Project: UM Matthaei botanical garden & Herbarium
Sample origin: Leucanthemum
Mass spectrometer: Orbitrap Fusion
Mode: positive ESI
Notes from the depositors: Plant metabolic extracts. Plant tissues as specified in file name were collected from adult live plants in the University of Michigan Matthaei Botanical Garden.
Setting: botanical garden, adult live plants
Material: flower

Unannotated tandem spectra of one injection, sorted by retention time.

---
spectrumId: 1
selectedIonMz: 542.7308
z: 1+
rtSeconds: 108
m_z: [122.9245,206.8856,290.8467]
rel_int: [62,100,23]

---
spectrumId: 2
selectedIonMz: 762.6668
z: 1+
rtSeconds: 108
m_z: [122.9245,190.9118,206.8857,258.8985,274.8729,290.8467,342.8609,358.8344,426.8213,442.7963]
rel_int: [66,20,100,5,94,89,3,11,6,5]

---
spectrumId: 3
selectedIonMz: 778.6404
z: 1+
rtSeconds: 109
m_z: [122.9245,190.9116,206.8857,274.8729,290.8468,358.8344,374.8087,442.7957]
rel_int: [36,7,90,35,100,7,3,5]

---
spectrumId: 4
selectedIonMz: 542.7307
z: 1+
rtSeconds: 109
m_z: [122.9246,206.8857,290.8470]
rel_int: [57,100,24]

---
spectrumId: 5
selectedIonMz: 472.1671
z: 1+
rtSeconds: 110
m_z: [152.0563,296.0985,310.1162,328.1246,334.9332,422.1314,440.1404,472.1669]
rel_int: [6,22,1,4,1,1,15,100]

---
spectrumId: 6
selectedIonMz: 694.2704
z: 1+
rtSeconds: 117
m_z: [116.0706,191.0700,306.1330,532.2167,694.2686]
rel_int: [5,11,100,17,2]

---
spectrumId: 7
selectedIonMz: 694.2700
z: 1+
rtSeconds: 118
m_z: [116.0712,191.0699,306.1331,334.9004,334.9348,423.1097,532.2158]
rel_int: [3,13,100,2,2,2,12]

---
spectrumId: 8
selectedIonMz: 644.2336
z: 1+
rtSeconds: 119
m_z: [161.0591,162.0550,284.0915,286.1067,334.8750,334.9143,334.9952,363.1658,464.1706,482.1810,550.2338,634.6700,644.2315]
rel_int: [4,5,9,100,5,6,2,3,3,11,3,3,17]

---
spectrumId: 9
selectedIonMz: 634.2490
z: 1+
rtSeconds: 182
m_z: [116.0708,161.0594,276.1226,334.8907,423.0237,472.1963,634.2499]
rel_int: [3,5,100,5,3,42,11]

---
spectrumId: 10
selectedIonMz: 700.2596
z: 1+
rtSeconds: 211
m_z: [69.0603,82.9126,82.9170,161.0597,288.8402,296.1282,330.8411,334.8662,341.1259,342.1329,406.7860,479.8853,538.2059,700.2584]
rel_int: [3,4,4,10,4,5,4,13,5,100,4,5,18,9]

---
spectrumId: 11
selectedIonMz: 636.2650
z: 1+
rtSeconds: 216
m_z: [82.9184,161.0590,176.0708,232.1330,277.1297,278.1381,334.8720,334.9108,474.2115,636.2634]
rel_int: [2,11,2,8,4,100,3,4,23,11]

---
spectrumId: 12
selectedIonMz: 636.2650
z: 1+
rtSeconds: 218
m_z: [72.0815,161.0593,232.1336,277.1306,278.1382,334.8782,334.9187,423.0264,474.2115,636.2628]
rel_int: [2,8,6,5,100,3,6,2,19,11]

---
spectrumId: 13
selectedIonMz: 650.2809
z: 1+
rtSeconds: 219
m_z: [134.8491,246.1488,262.1433,292.1542,307.9407,334.8714,334.9099,352.2778,441.4362,488.2254,633.4873,650.2791]
rel_int: [2,3,100,29,2,3,6,2,3,6,3,16]

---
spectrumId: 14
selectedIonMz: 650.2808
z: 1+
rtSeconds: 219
m_z: [147.0371,161.0598,244.2964,262.1433,278.1332,292.1537,334.8613,334.8990,334.9799,484.8335,488.2233,509.2443,650.2768]
rel_int: [3,4,3,100,4,50,9,5,4,3,9,4,19]

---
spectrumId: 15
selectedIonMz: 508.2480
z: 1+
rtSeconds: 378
m_z: [69.0704,86.0969,132.1023,135.0803,173.0964,227.0828,359.1394,508.2442]
rel_int: [3,100,2,3,4,28,2,26]

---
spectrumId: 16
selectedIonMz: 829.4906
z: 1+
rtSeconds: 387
m_z: [82.9048,147.0437,161.0545,204.1020,275.1743,334.9391,334.9784,421.2094,498.4714,539.5396,624.3052,829.4898]
rel_int: [5,6,4,17,6,14,10,15,5,5,100,40]
